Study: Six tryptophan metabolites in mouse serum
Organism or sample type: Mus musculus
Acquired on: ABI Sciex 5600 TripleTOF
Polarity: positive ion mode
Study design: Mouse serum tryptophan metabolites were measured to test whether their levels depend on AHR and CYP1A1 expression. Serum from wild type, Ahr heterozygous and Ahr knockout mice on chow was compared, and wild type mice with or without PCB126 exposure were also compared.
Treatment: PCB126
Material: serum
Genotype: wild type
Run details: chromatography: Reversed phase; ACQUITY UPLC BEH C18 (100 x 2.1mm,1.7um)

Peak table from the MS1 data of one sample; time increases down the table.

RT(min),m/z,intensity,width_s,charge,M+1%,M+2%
0.87,110.008,1.1e4,10,-,-,-
0.95,158.964,1.9e4,10,-,-,-
1.03,80.948,5.6e3,7,-,-,-
1.07,203.053,6.3e5,7,1,7,2
1.07,175.119,1.6e4,14,-,-,-
1.07,432.694,5.7e3,12,-,-,-
1.07,196.865,2.5e3,7,-,-,-
1.11,383.116,2.1e5,10,1,16,5
1.11,441.074,1.4e4,7,-,-,-
1.11,318.969,6.9e3,10,-,-,-
1.11,443.073,5.7e3,7,-,-,-
1.11,97.028,5.5e3,10,-,-,-
1.11,616.946,3.4e3,7,-,-,-
1.11,85.028,3.1e3,7,-,-,-
1.11,145.049,2.7e3,7,-,-,-
1.11,176.103,2.5e3,14,-,-,-
1.15,427.095,2.1e4,10,1,22,-
1.15,449.078,1.3e4,7,-,-,-
1.15,276.119,7.8e3,7,-,-,-
1.15,493.041,7.1e3,7,-,-,-
1.15,627.431,4.9e3,551,-,-,-
1.15,298.101,4.5e3,7,-,-,-
1.15,455.034,2.6e3,7,-,-,-
1.19,471.057,5.8e3,12,-,-,-
1.19,599.436,2.9e3,181,-,-,-
1.19,308.091,2.3e3,10,-,-,-
1.23,144.101,3.1e4,7,-,-,-
1.23,483.353,2.4e3,171,-,-,-
1.23,453.305,2.3e3,17,-,-,-
1.27,569.389,4.0e3,551,-,-,-
1.27,511.347,3.2e3,17,-,-,-
1.27,611.398,3.0e3,12,-,-,-
1.27,583.404,2.6e3,278,-,-,-
1.35,375.051,3.7e3,17,-,-,-
1.39,118.086,7.9e4,7,-,-,-
1.39,217.068,2.3e4,12,-,-,-
1.39,290.134,8.3e3,7,-,-,-
1.39,130.086,8.2e3,10,-,-,-
1.43,215.016,1.7e4,10,-,-,-
1.43,484.117,1.5e4,10,1,20,-
